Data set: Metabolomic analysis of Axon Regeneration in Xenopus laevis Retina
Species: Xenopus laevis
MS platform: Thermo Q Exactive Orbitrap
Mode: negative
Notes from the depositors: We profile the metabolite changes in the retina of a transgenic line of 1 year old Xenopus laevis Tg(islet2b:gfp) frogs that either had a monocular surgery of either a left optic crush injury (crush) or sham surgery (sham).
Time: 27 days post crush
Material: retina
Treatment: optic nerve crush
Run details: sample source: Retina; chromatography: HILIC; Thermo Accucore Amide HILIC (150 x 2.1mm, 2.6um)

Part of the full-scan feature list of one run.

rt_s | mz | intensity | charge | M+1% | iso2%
836 | 193.8151 | 3.5e4 | - | - | -
836 | 219.8551 | 3.3e4 | - | - | -
836 | 207.8364 | 3.2e4 | - | - | -
836 | 221.8521 | 3.2e4 | - | - | -
836 | 205.8392 | 3.0e4 | - | - | -
836 | 105.0181 | 2.2e4 | - | - | -
836 | 180.9724 | 1.8e4 | - | - | -
836 | 441.6815 | 1.6e4 | - | - | -
836 | 259.8164 | 1.6e4 | - | - | -
836 | 127.0002 | 1.5e4 | - | - | -
836 | 128.9585 | 1.4e4 | - | - | -
836 | 119.0339 | 1.4e4 | - | - | -
836 | 248.9606 | 1.1e4 | - | - | -
836 | 159.8444 | 1.1e4 | - | - | -
836 | 123.9010 | 1.1e4 | - | - | -
836 | 223.8492 | 1.0e4 | - | - | -
836 | 209.8334 | 1.0e4 | - | - | -
836 | 421.2271 | 1.0e4 | - | - | -
836 | 158.8459 | 8.7e3 | - | - | -
836 | 443.6787 | 8.6e3 | - | - | -
836 | 164.8386 | 7.6e3 | - | - | -
836 | 119.9459 | 6.8e3 | - | - | -
836 | 135.9700 | 6.5e3 | - | - | -
836 | 148.0065 | 6.2e3 | - | - | -
836 | 163.8386 | 6.0e3 | - | - | -
836 | 262.9764 | 5.4e3 | - | - | -
836 | 142.9089 | 5.2e3 | - | - | -
836 | 257.0530 | 5.0e3 | - | - | -
836 | 170.9436 | 4.8e3 | - | - | -
836 | 116.9274 | 4.8e3 | - | - | -
836 | 146.9650 | 4.7e3 | - | - | -
836 | 155.8733 | 4.3e3 | - | - | -
836 | 138.8592 | 4.2e3 | - | - | -
836 | 153.8677 | 3.3e3 | - | - | -
836 | 382.1638 | 2.9e3 | - | - | -
836 | 87.7107 | 1.8e3 | - | - | -
838 | 82.9706 | 3.2e4 | - | - | -
838 | 84.9499 | 2.8e4 | - | - | -
838 | 92.0058 | 1.5e4 | - | - | -
838 | 92.9268 | 1.1e4 | - | - | -
838 | 94.9893 | 6.0e3 | - | - | -
838 | 93.0067 | 5.2e3 | - | - | -
838 | 116.0029 | 4.2e3 | - | - | -
838 | 280.0702 | 2.5e3 | - | - | -
838 | 130.9558 | 1.8e3 | - | - | -
841 | 162.8382 | 2.6e4 | - | - | -
842 | 82.9706 | 2.1e4 | - | - | -
842 | 92.9268 | 9.0e3 | - | - | -
842 | 102.9556 | 8.1e3 | - | - | -
842 | 94.9238 | 7.3e3 | - | - | -
842 | 129.9747 | 5.6e3 | - | - | -
842 | 415.6471 | 2.5e3 | - | - | -
843 | 193.8151 | 3.9e4 | - | - | -
843 | 256.0495 | 3.8e4 | 1 | 10 | 32
843 | 134.8650 | 2.7e4 | - | - | -
843 | 207.8363 | 2.5e4 | - | - | -
843 | 205.8392 | 2.5e4 | - | - | -
843 | 218.0932 | 2.3e4 | - | - | -
843 | 219.8550 | 2.2e4 | - | - | -
843 | 221.8521 | 2.2e4 | - | - | -
843 | 235.0835 | 2.0e4 | - | - | -
843 | 136.8621 | 2.0e4 | - | - | -
843 | 259.8164 | 1.9e4 | - | - | -
843 | 439.6844 | 1.5e4 | - | - | -
843 | 161.8414 | 1.1e4 | - | - | -
843 | 123.9010 | 1.1e4 | - | - | -
843 | 159.8443 | 1.1e4 | - | - | -
843 | 209.8334 | 9.3e3 | - | - | -
843 | 286.0811 | 8.0e3 | - | - | -
843 | 381.1603 | 7.6e3 | - | - | -
843 | 203.7986 | 7.5e3 | - | - | -
843 | 188.8969 | 7.4e3 | - | - | -
843 | 140.9118 | 7.3e3 | - | - | -
843 | 421.2269 | 6.6e3 | - | - | -
843 | 136.8609 | 6.6e3 | - | - | -
843 | 148.0064 | 6.3e3 | - | - | -
843 | 186.1031 | 6.1e3 | - | - | -
843 | 214.1346 | 4.7e3 | - | - | -
843 | 253.8269 | 4.6e3 | - | - | -
843 | 142.9089 | 4.2e3 | - | - | -
843 | 155.8733 | 4.0e3 | - | - | -
843 | 238.9316 | 3.1e3 | - | - | -
843 | 411.6531 | 2.9e3 | - | - | -
843 | 108.9008 | 2.8e3 | - | - | -
843 | 231.0708 | 2.8e3 | - | - | -
843 | 121.9429 | 2.2e3 | - | - | -
850 | 164.8355 | 3.9e4 | - | - | -
850 | 205.8392 | 2.9e4 | - | - | -
850 | 221.8521 | 2.4e4 | - | - | -
850 | 180.9724 | 2.3e4 | - | - | -
850 | 119.0339 | 1.5e4 | - | - | -
850 | 92.0058 | 1.4e4 | - | - | -
850 | 92.9268 | 1.3e4 | - | - | -
850 | 127.0002 | 1.2e4 | - | - | -
850 | 94.9238 | 8.3e3 | - | - | -
850 | 158.8458 | 7.8e3 | - | - | -
850 | 116.9274 | 5.2e3 | - | - | -
850 | 188.8969 | 4.9e3 | - | - | -
850 | 93.0067 | 4.8e3 | - | - | -
850 | 238.9315 | 4.7e3 | - | - | -
854 | 233.9181 | 1.9e3 | - | - | -
855 | 219.8550 | 3.7e4 | - | - | -
855 | 164.8353 | 3.5e4 | - | - | -
855 | 92.9268 | 2.5e4 | - | - | -
855 | 128.9585 | 2.4e4 | - | - | -
855 | 198.8079 | 2.4e4 | - | - | -
855 | 102.9556 | 2.2e4 | - | - | -
855 | 196.8109 | 1.6e4 | - | - | -
855 | 94.9238 | 1.6e4 | - | - | -
855 | 119.0339 | 1.4e4 | - | - | -
855 | 161.8414 | 1.4e4 | - | - | -
855 | 107.9927 | 9.1e3 | - | - | -
855 | 140.9118 | 8.4e3 | - | - | -
855 | 94.9893 | 8.0e3 | - | - | -
855 | 158.9902 | 7.8e3 | - | - | -
855 | 116.0028 | 7.6e3 | - | - | -
855 | 108.9008 | 6.0e3 | - | - | -
855 | 89.0232 | 5.1e3 | - | - | -
855 | 222.0801 | 4.9e3 | - | - | -
855 | 96.9863 | 3.2e3 | - | - | -
855 | 96.9589 | 2.2e3 | - | - | -
855 | 87.7044 | 2.1e3 | - | - | -
855 | 258.9913 | 1.9e3 | - | - | -
856 | 134.8936 | 2.6e4 | - | - | -
856 | 286.0812 | 1.1e4 | 1 | 12 | -
856 | 437.6876 | 1.1e4 | - | - | -
856 | 144.9225 | 9.5e3 | - | - | -
856 | 167.8359 | 7.6e3 | - | - | -
856 | 257.0529 | 7.6e3 | - | - | -
856 | 383.1574 | 7.3e3 | - | - | -
856 | 200.1188 | 7.2e3 | - | - | -
856 | 117.9999 | 7.1e3 | - | - | -
856 | 445.6755 | 5.1e3 | - | - | -
856 | 168.9118 | 4.6e3 | - | - | -
856 | 236.0869 | 4.5e3 | - | - | -
856 | 70.9448 | 4.4e3 | - | - | -
856 | 88.0027 | 4.0e3 | - | - | -
856 | 261.8133 | 3.6e3 | - | - | -
856 | 240.0047 | 3.4e3 | - | - | -
856 | 127.8963 | 3.3e3 | - | - | -
856 | 72.9418 | 3.1e3 | - | - | -
856 | 211.9731 | 3.0e3 | - | - | -
856 | 465.7187 | 2.8e3 | - | - | -
856 | 130.9557 | 2.8e3 | - | - | -
856 | 144.0343 | 2.7e3 | - | - | -
856 | 174.9553 | 2.7e3 | - | - | -
856 | 115.0026 | 2.6e3 | - | - | -
856 | 238.0930 | 2.3e3 | - | - | -
856 | 170.8701 | 2.2e3 | - | - | -
856 | 209.0613 | 2.1e3 | - | - | -
856 | 328.0550 | 1.9e3 | - | - | -
859 | 248.9605 | 1.9e4 | - | - | -
859 | 142.9089 | 8.7e3 | - | - | -
859 | 316.9481 | 8.3e3 | - | - | -
859 | 469.7127 | 8.2e3 | - | - | -
859 | 262.9763 | 7.8e3 | - | - | -
859 | 238.9316 | 6.6e3 | - | - | -
859 | 471.7096 | 5.2e3 | - | - | -
859 | 152.8828 | 5.1e3 | - | - | -
859 | 256.8221 | 5.0e3 | - | - | -
859 | 196.9465 | 5.0e3 | - | - | -
859 | 150.8857 | 4.9e3 | - | - | -
859 | 253.8269 | 4.8e3 | - | - | -
859 | 264.9347 | 4.8e3 | - | - | -
859 | 179.8413 | 4.8e3 | - | - | -
859 | 258.8190 | 4.8e3 | - | - | -
859 | 166.8324 | 4.7e3 | - | - | -
859 | 125.8981 | 4.6e3 | - | - | -
859 | 107.9927 | 4.1e3 | - | - | -
859 | 325.1846 | 3.9e3 | - | - | -
859 | 179.9021 | 3.6e3 | - | - | -
859 | 199.0350 | 3.6e3 | - | - | -
859 | 189.9310 | 3.4e3 | - | - | -
859 | 231.0709 | 3.3e3 | - | - | -
859 | 228.9939 | 3.3e3 | - | - | -
859 | 121.9430 | 3.2e3 | - | - | -
859 | 311.1690 | 3.0e3 | - | - | -
859 | 254.9057 | 2.7e3 | - | - | -
859 | 215.0325 | 2.6e3 | - | - | -
859 | 163.8461 | 2.6e3 | - | - | -
859 | 184.0190 | 2.5e3 | - | - | -
859 | 156.8859 | 2.4e3 | - | - | -
859 | 156.0558 | 2.4e3 | - | - | -
859 | 157.8716 | 2.3e3 | - | - | -
859 | 203.8439 | 2.3e3 | - | - | -
859 | 221.0526 | 2.2e3 | - | - | -
859 | 473.7069 | 2.2e3 | - | - | -
859 | 229.8840 | 2.1e3 | - | - | -
859 | 116.9714 | 2.1e3 | - | - | -
859 | 179.8396 | 1.9e3 | - | - | -
859 | 189.8575 | 1.9e3 | - | - | -
859 | 168.8313 | 1.9e3 | - | - | -
859 | 279.8668 | 1.8e3 | - | - | -
859 | 284.0809 | 1.8e3 | - | - | -
860 | 207.8364 | 4.1e4 | - | - | -
860 | 205.8393 | 4.1e4 | - | - | -
860 | 235.0835 | 3.4e4 | - | - | -
860 | 136.8621 | 3.3e4 | - | - | -
860 | 259.8164 | 2.7e4 | - | - | -
860 | 439.6845 | 2.3e4 | - | - | -
860 | 441.6815 | 2.0e4 | - | - | -
860 | 127.0002 | 1.9e4 | - | - | -
860 | 258.0467 | 1.9e4 | - | - | -
860 | 123.9010 | 1.8e4 | - | - | -
860 | 159.8443 | 1.7e4 | - | - | -
860 | 223.8492 | 1.5e4 | - | - | -
860 | 381.1604 | 1.4e4 | - | - | -
860 | 119.0339 | 1.4e4 | 1 | 8 | -
860 | 209.8334 | 1.3e4 | - | - | -
860 | 421.2271 | 1.3e4 | 1 | 32 | -
860 | 443.6785 | 1.2e4 | - | - | -
860 | 136.8609 | 1.2e4 | - | - | -
860 | 129.9748 | 1.1e4 | - | - | -
860 | 188.8970 | 1.1e4 | - | - | -
860 | 148.0065 | 9.9e3 | - | - | -
860 | 119.9459 | 9.4e3 | - | - | -
860 | 186.1031 | 8.8e3 | 1 | 17 | -
860 | 203.7987 | 8.8e3 | - | - | -
860 | 182.0220 | 8.5e3 | - | - | -
860 | 200.1188 | 8.4e3 | - | - | -
860 | 125.8992 | 8.4e3 | - | - | -
860 | 158.8459 | 8.2e3 | - | - | -
860 | 135.9700 | 7.9e3 | - | - | -
860 | 138.8592 | 7.9e3 | - | - | -
860 | 177.8441 | 7.4e3 | - | - | -
860 | 163.8385 | 7.4e3 | - | - | -
860 | 467.7156 | 7.2e3 | - | - | -
860 | 155.8733 | 7.1e3 | - | - | -
860 | 194.9882 | 6.9e3 | - | - | -
860 | 124.0063 | 6.8e3 | - | - | -
860 | 118.9297 | 6.5e3 | - | - | -
860 | 170.9435 | 6.4e3 | - | - | -
860 | 146.9651 | 6.0e3 | - | - | -
860 | 173.0844 | 4.8e3 | - | - | -
860 | 161.8491 | 3.4e3 | - | - | -
860 | 278.0732 | 3.3e3 | - | - | -
860 | 166.8358 | 3.2e3 | - | - | -
860 | 181.8369 | 2.7e3 | - | - | -
860 | 115.9196 | 2.7e3 | - | - | -
860 | 150.9407 | 2.6e3 | - | - | -
860 | 332.9222 | 2.6e3 | - | - | -
860 | 120.9267 | 2.6e3 | - | - | -
860 | 157.8622 | 2.4e3 | - | - | -
860 | 145.9488 | 2.2e3 | - | - | -
860 | 171.8311 | 2.1e3 | - | - | -
860 | 230.0072 | 2.0e3 | - | - | -
860 | 87.7078 | 2.0e3 | - | - | -
860 | 228.9027 | 1.8e3 | - | - | -
863 | 134.8936 | 2.7e4 | - | - | -
863 | 167.8359 | 5.6e3 | - | - | -
865 | 102.9556 | 1.2e4 | - | - | -
865 | 212.9788 | 6.0e3 | - | - | -
866 | 219.8550 | 3.8e4 | - | - | -
866 | 170.9435 | 4.7e3 | - | - | -
866 | 125.8981 | 3.9e3 | - | - | -
866 | 256.9942 | 3.4e3 | - | - | -
866 | 279.8668 | 1.9e3 | - | - | -
869 | 262.9762 | 3.6e3 | - | - | -
869 | 258.9913 | 1.8e3 | - | - | -
870 | 84.9499 | 3.7e4 | - | - | -
870 | 134.8650 | 3.0e4 | - | - | -
870 | 207.8364 | 3.0e4 | - | - | -
870 | 164.8354 | 2.5e4 | - | - | -
870 | 92.0058 | 2.3e4 | - | - | -
870 | 92.9268 | 1.9e4 | - | - | -
870 | 180.9724 | 1.8e4 | - | - | -
870 | 119.0339 | 1.6e4 | - | - | -
870 | 94.9238 | 1.2e4 | - | - | -
870 | 93.0067 | 1.1e4 | - | - | -
870 | 200.8050 | 9.9e3 | - | - | -
870 | 127.0002 | 9.6e3 | - | - | -
870 | 94.9893 | 8.2e3 | - | - | -
870 | 203.7987 | 7.7e3 | - | - | -
870 | 164.8386 | 7.7e3 | - | - | -
870 | 129.9748 | 6.1e3 | - | - | -
870 | 118.9297 | 5.8e3 | - | - | -
870 | 70.9448 | 3.9e3 | - | - | -
870 | 96.9863 | 3.1e3 | - | - | -
870 | 231.0708 | 2.7e3 | - | - | -
871 | 157.8712 | 2.0e3 | - | - | -
872 | 134.8936 | 2.3e4 | - | - | -
875 | 221.8522 | 3.5e4 | - | - | -
875 | 219.8551 | 3.3e4 | - | - | -
875 | 82.9706 | 1.8e4 | - | - | -
875 | 162.8416 | 8.9e3 | - | - | -
875 | 136.8907 | 8.2e3 | - | - | -
875 | 138.8591 | 6.2e3 | - | - | -
875 | 179.8412 | 4.0e3 | - | - | -
878 | 157.8621 | 2.5e3 | - | - | -
878 | 221.8422 | 2.0e3 | - | - | -
880 | 248.9605 | 1.5e4 | - | - | -
880 | 160.8428 | 5.5e3 | - | - | -
880 | 316.9482 | 5.0e3 | - | - | -
880 | 104.9527 | 4.7e3 | - | - | -
880 | 157.8716 | 2.9e3 | - | - | -
880 | 215.0325 | 2.1e3 | - | - | -
881 | 205.8393 | 4.3e4 | - | - | -
881 | 219.8551 | 4.2e4 | - | - | -
881 | 207.8363 | 4.0e4 | - | - | -
881 | 221.8522 | 3.7e4 | - | - | -
881 | 136.8621 | 3.6e4 | - | - | -
881 | 164.8355 | 3.2e4 | - | - | -
881 | 180.9724 | 3.1e4 | - | - | -
881 | 128.9585 | 2.7e4 | - | - | -
881 | 161.8414 | 2.4e4 | - | - | -
881 | 259.8164 | 2.4e4 | - | - | -
881 | 119.0339 | 2.2e4 | - | - | -
881 | 123.9010 | 2.2e4 | - | - | -
881 | 159.8443 | 2.2e4 | - | - | -
881 | 441.6816 | 1.8e4 | - | - | -
881 | 421.2270 | 1.8e4 | - | - | -
881 | 102.9556 | 1.7e4 | - | - | -
881 | 116.9274 | 1.6e4 | - | - | -
881 | 439.6846 | 1.5e4 | - | - | -
881 | 136.8610 | 1.5e4 | - | - | -
881 | 148.0065 | 1.3e4 | - | - | -
881 | 188.8970 | 1.3e4 | - | - | -
881 | 167.8359 | 1.3e4 | - | - | -
881 | 144.9225 | 1.3e4 | - | - | -
881 | 209.8334 | 1.2e4 | - | - | -
881 | 140.9118 | 1.2e4 | - | - | -
881 | 164.8387 | 1.2e4 | - | - | -
881 | 129.9748 | 1.1e4 | - | - | -
881 | 223.8493 | 1.1e4 | - | - | -
881 | 153.8677 | 1.1e4 | - | - | -
881 | 135.9700 | 1.1e4 | - | - | -
881 | 190.8940 | 9.6e3 | - | - | -
881 | 443.6786 | 9.4e3 | - | - | -
881 | 125.8992 | 9.4e3 | 1 | 12 | -
881 | 214.1346 | 9.2e3 | - | - | -
881 | 167.9310 | 8.9e3 | - | - | -
881 | 155.8733 | 8.5e3 | - | - | -
881 | 186.1031 | 8.4e3 | - | - | -
881 | 118.9297 | 8.3e3 | - | - | -
881 | 182.0219 | 8.2e3 | - | - | -
881 | 125.8981 | 8.2e3 | 1 | 14 | -
881 | 200.1189 | 7.9e3 | - | - | -
881 | 146.9650 | 7.5e3 | - | - | -
881 | 194.9882 | 7.3e3 | - | - | -
881 | 116.0028 | 7.3e3 | - | - | -
881 | 179.8414 | 7.2e3 | - | - | -
881 | 142.9089 | 7.2e3 | - | - | -
881 | 163.8384 | 7.1e3 | - | - | -
881 | 158.8459 | 7.1e3 | - | - | -
881 | 124.0063 | 6.3e3 | - | - | -
881 | 155.8648 | 5.8e3 | - | - | -
881 | 170.9435 | 5.5e3 | - | - | -
881 | 138.8592 | 5.4e3 | - | - | -
881 | 236.0959 | 5.2e3 | - | - | -
881 | 137.0082 | 5.1e3 | - | - | -
881 | 166.9148 | 4.9e3 | - | - | -
881 | 262.9763 | 4.8e3 | - | - | -
881 | 166.8342 | 4.8e3 | - | - | -
881 | 222.0801 | 4.5e3 | - | - | -
881 | 250.1117 | 4.4e3 | - | - | -
881 | 70.9448 | 4.1e3 | - | - | -
881 | 135.8938 | 4.1e3 | - | - | -
881 | 105.0174 | 4.0e3 | - | - | -
881 | 298.9432 | 4.0e3 | - | - | -
881 | 311.1690 | 3.7e3 | - | - | -
881 | 231.9316 | 3.7e3 | - | - | -
881 | 171.8703 | 3.3e3 | - | - | -
881 | 72.9418 | 3.2e3 | - | - | -
881 | 282.0673 | 3.0e3 | - | - | -
881 | 160.9147 | 2.9e3 | - | - | -
881 | 120.9267 | 2.8e3 | - | - | -
881 | 306.9193 | 2.8e3 | - | - | -
881 | 169.9280 | 2.7e3 | - | - | -
881 | 145.9488 | 2.6e3 | - | - | -
881 | 171.8311 | 2.6e3 | - | - | -
881 | 179.9021 | 2.5e3 | - | - | -
881 | 87.7053 | 1.9e3 | - | - | -
881 | 434.5796 | 1.9e3 | - | - | -
883 | 92.9268 | 2.2e4 | - | - | -
883 | 94.9239 | 1.4e4 | - | - | -
883 | 94.9893 | 1.3e4 | - | - | -
883 | 107.9927 | 1.1e4 | - | - | -
888 | 134.8639 | 3.3e4 | - | - | -
888 | 84.9499 | 3.3e4 | - | - | -
888 | 92.0058 | 2.7e4 | - | - | -
888 | 92.9268 | 2.1e4 | - | - | -
888 | 180.9724 | 1.6e4 | - | - | -
892 | 127.0002 | 1.1e4 | - | - | -
892 | 135.9699 | 1.1e4 | - | - | -
892 | 170.9435 | 5.4e3 | - | - | -
892 | 209.0614 | 3.3e3 | - | - | -
892 | 221.8001 | 2.7e3 | - | - | -
892 | 157.8705 | 2.0e3 | - | - | -
893 | 219.8551 | 3.7e4 | - | - | -
893 | 119.0339 | 2.0e4 | - | - | -
893 | 164.8354 | 1.9e4 | - | - | -
893 | 421.2272 | 1.7e4 | - | - | -
893 | 102.9557 | 1.3e4 | - | - | -
893 | 140.9118 | 1.2e4 | - | - | -
893 | 223.8493 | 1.1e4 | - | - | -
893 | 164.8387 | 1.1e4 | - | - | -
893 | 186.1031 | 7.7e3 | - | - | -
893 | 117.9999 | 6.9e3 | - | - | -
893 | 118.9297 | 6.6e3 | - | - | -
893 | 325.1847 | 5.0e3 | - | - | -
893 | 168.9119 | 4.8e3 | - | - | -
893 | 197.0380 | 4.7e3 | - | - | -
893 | 278.0732 | 4.6e3 | - | - | -
893 | 158.9383 | 3.5e3 | - | - | -
894 | 136.8907 | 1.5e4 | - | - | -
894 | 72.9418 | 4.3e3 | - | - | -
894 | 105.0175 | 4.1e3 | - | - | -
894 | 126.9793 | 2.3e3 | - | - | -
894 | 116.9714 | 2.3e3 | - | - | -
894 | 233.9181 | 2.2e3 | - | - | -
894 | 130.9556 | 2.0e3 | - | - | -
